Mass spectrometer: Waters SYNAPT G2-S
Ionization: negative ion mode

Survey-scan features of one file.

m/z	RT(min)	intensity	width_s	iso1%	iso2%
520.264	9.97	4.8e3	4	-	-
255.233	9.98	1.0e4	6	18	-
460.282	9.98	9.1e3	4	-	-
365.230	9.98	4.6e3	6	-	-
540.330	10.00	1.8e5	4	21	4
480.309	10.00	8.4e4	4	20	-
800.542	10.00	1.3e4	55	47	-
612.260	10.00	1.2e4	4	37	-
343.227	10.00	7.7e3	4	-	-
319.228	10.02	1.8e4	4	19	-
793.411	10.02	1.2e4	12	44	17
725.383	10.02	9.3e3	18	37	11
526.292	10.02	7.4e3	4	-	-
825.544	10.05	6.5e3	126	-	-
502.293	10.07	4.0e4	4	26	5
802.557	10.10	9.9e4	158	42	28
319.228	10.10	1.7e4	4	-	-
590.345	10.10	1.3e4	5	32	-
511.303	10.10	8.9e3	8	31	6
723.370	10.11	3.2e4	15	35	-
530.323	10.11	6.7e3	4	-	-
452.278	10.15	7.2e5	4	19	2
552.202	10.15	8.4e4	4	30	8
520.265	10.15	1.8e4	4	27	-
526.293	10.15	4.1e3	4	-	-
578.218	10.17	1.1e4	4	30	12
478.293	10.18	1.8e5	4	21	-
612.260	10.18	2.2e4	5	39	11
255.233	10.18	2.1e4	7	16	-
281.249	10.18	1.4e4	4	-	-
973.623	10.18	1.4e4	4	-	-
749.386	10.18	6.4e3	16	45	16
540.330	10.20	8.4e5	5	24	4
480.309	10.20	5.4e5	5	20	3
1035.660	10.20	1.8e4	4	54	-
566.345	10.22	5.6e4	4	26	6
506.324	10.22	2.5e4	4	26	4
528.309	10.23	4.4e4	5	26	10
847.421	10.25	4.8e3	14	51	-
379.315	10.31	2.3e5	4	21	3
447.302	10.31	1.7e4	4	-	-
1136.872	10.31	1.6e4	4	63	-
862.431	10.31	8.3e3	51	49	-
496.303	10.31	5.6e3	3	-	-
953.590	10.31	4.5e3	83	-	-
861.436	10.33	8.9e3	9	-	-
874.485	10.33	4.6e3	40	-	-
880.596	10.33	4.0e3	5	44	-
478.293	10.35	8.7e5	4	21	3
578.218	10.35	6.4e4	4	33	8
281.248	10.35	2.3e4	4	20	-
546.281	10.35	1.2e4	4	26	-
999.637	10.35	6.2e3	4	-	-
436.283	10.38	1.2e5	3	20	-
528.308	10.38	1.7e4	4	28	-
536.207	10.38	1.1e4	4	35	-
566.345	10.40	1.9e5	5	24	4
506.324	10.40	1.1e5	5	23	4
638.275	10.40	7.8e3	5	42	-
466.293	10.42	6.1e3	6	19	-
664.345	10.46	7.6e3	13	39	11
319.231	10.48	8.8e4	23	16	5
249.150	10.50	9.6e3	4	-	-
546.280	10.50	4.5e3	12	-	-
524.298	10.51	1.9e5	13	22	4
437.266	10.51	1.8e4	13	22	5
504.308	10.55	8.3e3	4	29	-
462.298	10.58	2.5e4	5	23	-
299.259	10.60	1.1e4	5	19	-
464.312	10.60	5.4e3	6	25	-
592.360	10.60	5.3e3	5	-	-
466.293	10.62	3.0e4	4	24	-
828.572	10.65	1.7e4	54	-	-
826.556	10.65	1.4e4	45	-	-
805.574	10.65	9.3e3	169	-	-
831.591	10.66	1.1e4	162	-	-
554.345	10.68	1.5e4	8	26	-
608.318	10.68	1.4e4	13	30	7
494.324	10.68	8.1e3	7	33	-
827.560	10.71	6.5e3	46	-	-
836.414	10.71	6.0e3	39	-	-
744.549	10.73	8.2e3	163	-	-
662.329	10.75	4.4e3	14	-	-
704.375	10.77	6.4e3	15	41	-
770.566	10.78	7.2e3	169	-	-
894.546	10.80	2.0e4	52	49	23
642.360	10.83	4.5e3	6	30	-
829.575	10.85	7.6e3	108	-	-
489.259	10.86	6.0e4	8	26	8
480.308	10.90	2.3e5	4	20	3
580.233	10.90	2.1e4	4	-	-
283.264	10.90	1.6e4	4	16	-
931.514	10.91	4.6e3	59	-	-
612.349	10.95	1.1e4	6	34	-
568.360	10.97	2.2e4	5	26	-
508.339	10.97	1.1e4	5	-	-
301.217	11.01	2.2e5	5	-	-
764.519	11.01	4.7e4	33	41	-
928.587	11.01	3.4e4	69	48	15
736.489	11.01	3.0e4	31	40	-
890.460	11.01	2.5e4	58	63	24
840.445	11.01	9.6e3	40	58	-
952.586	11.01	9.4e3	84	-	-
864.444	11.01	7.9e3	42	63	-
920.561	11.01	7.8e3	40	56	-
821.524	11.01	5.7e3	51	42	-
922.574	11.01	5.6e3	43	44	-
712.489	11.01	5.2e3	26	41	-
868.513	11.01	4.8e3	44	38	-
814.429	11.03	1.9e4	33	57	-
563.281	11.06	6.7e3	4	29	-
480.308	11.10	1.3e6	4	21	3
580.233	11.10	9.5e4	4	29	8
283.264	11.10	3.2e4	4	19	-
277.217	11.10	2.9e4	4	18	-
489.276	11.10	9.7e3	14	32	7
474.285	11.19	6.3e5	13	-	-
457.250	11.19	1.2e4	15	38	-
476.290	11.19	8.0e3	17	-	-
568.360	11.21	6.3e4	5	26	4
508.339	11.21	4.0e4	5	26	4
506.324	11.23	1.0e4	6	29	-
271.227	11.25	4.8e3	4	-	-
461.272	11.25	4.0e3	18	33	14
473.281	11.26	2.4e6	14	-	-
327.232	11.26	6.3e5	4	19	2
714.505	11.26	1.7e5	12	36	10
475.288	11.26	7.9e4	13	-	-
283.243	11.26	7.6e4	4	19	-
865.498	11.26	6.9e4	36	51	19
924.556	11.26	6.0e4	44	50	-
819.513	11.26	2.0e4	48	50	-
817.499	11.26	1.9e4	33	55	-
769.499	11.26	4.9e3	53	-	-
303.232	11.30	1.1e4	4	-	-
577.297	11.35	1.6e4	6	24	8
253.217	11.38	2.5e4	4	18	-
950.571	11.38	1.8e4	42	49	-
303.232	11.39	7.6e5	3	18	2
464.313	11.39	6.8e4	5	23	4
259.243	11.39	1.4e4	3	-	-
926.566	11.39	1.3e4	48	36	-
899.580	11.39	8.9e3	39	-	-
329.248	11.46	8.2e4	4	19	-
279.233	11.51	8.8e5	4	16	1
790.536	11.51	3.8e5	6	45	13
740.520	11.51	1.1e5	5	37	-
768.547	11.51	4.8e4	6	29	-
760.489	11.51	2.1e4	13	43	-
898.577	11.51	1.8e4	27	-	-
555.382	11.51	1.4e4	7	47	8
876.557	11.51	1.2e4	30	48	-
904.587	11.51	1.2e4	59	46	-
902.572	11.51	1.0e4	32	49	-
722.510	11.51	9.6e3	9	46	24
748.526	11.51	8.1e3	6	45	-
774.541	11.51	6.7e3	6	48	25
816.551	11.51	4.7e3	7	54	-
466.329	11.53	6.1e4	5	21	3
329.248	11.63	1.6e4	4	23	-
355.264	11.65	7.8e3	4	-	-
305.248	11.68	8.9e4	4	18	-
305.248	11.83	8.1e3	4	-	-
331.264	11.85	2.0e4	4	25	-
299.258	11.94	4.6e3	3	-	-
766.535	11.96	3.2e5	8	42	14
255.233	11.96	2.4e5	4	14	-
742.536	11.96	6.3e4	8	41	-
786.504	11.96	1.7e4	9	46	21
746.509	11.96	9.9e3	8	45	-
477.245	11.96	9.4e3	11	28	15
281.248	12.03	3.8e5	4	16	2
744.543	12.03	6.1e3	8	-	-
381.173	12.03	4.9e3	4	-	-
838.430	12.39	6.9e3	44	-	-
839.432	12.47	4.2e3	44	50	-
762.505	12.73	2.2e5	5	41	-
766.535	12.73	1.8e5	5	40	9
283.264	12.73	1.6e5	4	16	2
764.519	12.73	1.6e5	5	36	-
738.505	12.73	8.3e4	5	41	15
864.442	12.73	1.3e4	26	46	-
383.189	12.73	1.2e4	4	28	-
309.280	12.74	4.3e4	4	20	-
866.460	12.74	1.3e4	71	54	-
443.246	12.84	9.5e3	5	31	18
661.436	12.93	6.9e3	95	-	-
507.368	12.96	6.9e3	4	33	-
900.557	13.02	1.8e4	25	46	19
926.572	13.02	1.8e4	35	56	-
407.295	13.34	1.0e4	5	27	-
265.148	13.39	8.1e4	4	10	3
928.587	13.39	2.9e4	6	46	16
952.588	13.39	1.6e4	6	49	21
141.924	13.39	1.5e4	6	12	3
924.557	13.39	1.3e4	7	55	-
896.562	13.39	9.0e3	7	51	-
870.545	13.39	7.6e3	13	56	18
309.174	13.39	7.0e3	4	-	-
894.547	13.39	4.4e3	6	47	-
862.429	13.41	3.5e5	5	53	18
888.445	13.41	1.2e5	5	52	39
788.520	13.41	7.5e4	10	43	-
293.179	13.41	5.3e4	5	15	-
421.225	13.41	4.8e4	5	20	5
463.288	13.41	4.6e4	5	26	11
790.533	13.41	2.7e4	10	35	-
279.163	13.41	2.4e4	5	-	-
866.459	13.41	2.3e4	5	50	-
766.534	13.41	1.4e4	12	45	-
473.281	13.41	1.2e4	6	28	7
860.434	13.41	1.1e4	5	43	-
819.515	13.41	1.0e4	5	50	25
307.194	13.41	9.1e3	5	-	-
765.518	13.41	6.5e3	11	-	-
769.499	13.41	4.7e3	5	54	-
842.460	13.41	4.6e3	5	47	-
337.205	13.41	4.3e3	5	-	-
817.500	13.41	4.1e3	5	50	-
116.929	13.42	3.9e4	5	-	-
134.895	13.42	3.4e4	4	-	-
216.854	13.42	1.3e4	3	-	-
136.892	13.42	1.1e4	3	-	-
874.487	13.42	1.1e4	8	61	-
319.231	13.42	7.2e3	6	21	-
321.210	13.42	5.4e3	4	-	-
793.532	13.42	5.2e3	4	-	-
902.516	13.42	4.9e3	8	64	29
794.525	13.42	4.5e3	4	22	26
820.560	13.42	4.5e3	4	56	31
99.926	13.42	4.2e3	5	9	-
500.277	13.46	7.2e3	6	25	9
524.277	13.46	7.1e3	6	25	-
792.541	13.46	6.2e3	10	-	-
800.541	13.46	6.1e3	8	47	-
826.554	13.46	5.7e3	8	45	-
768.548	13.46	4.4e3	11	40	-
794.566	13.46	4.1e3	11	47	22
802.556	13.47	6.7e4	7	43	21
830.587	13.47	2.5e4	8	46	12
850.556	13.47	1.8e4	8	52	-
742.536	13.47	1.7e4	9	46	23
854.587	13.47	1.2e4	8	46	23
824.541	13.47	1.1e4	7	47	-
828.571	13.47	8.8e3	8	44	-
776.541	13.47	8.5e3	8	43	-
770.567	13.47	6.8e3	9	45	12
876.570	13.47	4.3e3	8	64	-
830.491	13.49	1.2e4	10	49	22
856.507	13.49	4.6e3	9	51	-
248.080	13.53	1.1e4	12	29	-
588.896	13.71	2.1e4	6	10	-
656.883	13.71	1.1e4	6	10	4
724.870	13.71	8.1e3	6	12	6
792.857	13.71	7.1e3	5	18	-
928.830	13.71	4.7e3	5	-	-
248.960	13.73	4.9e4	7	4	1
316.947	13.73	4.4e4	6	4	2
112.986	13.73	3.8e4	7	2	-
384.934	13.73	3.1e4	6	7	2
452.922	13.73	2.9e4	6	7	3
520.909	13.73	2.4e4	6	8	3
180.973	13.73	1.4e4	7	3	-
860.843	13.73	6.8e3	5	-	-
604.869	13.73	4.4e3	6	-	-
876.816	13.73	4.2e3	5	-	-
536.882	13.73	4.2e3	6	11	10
322.886	14.02	7.6e3	5	-	-
174.956	14.06	2.5e4	17	4	1
304.913	14.06	1.6e4	9	6	6
130.966	14.06	6.6e3	19	-	-
242.943	14.09	4.3e3	13	-	-
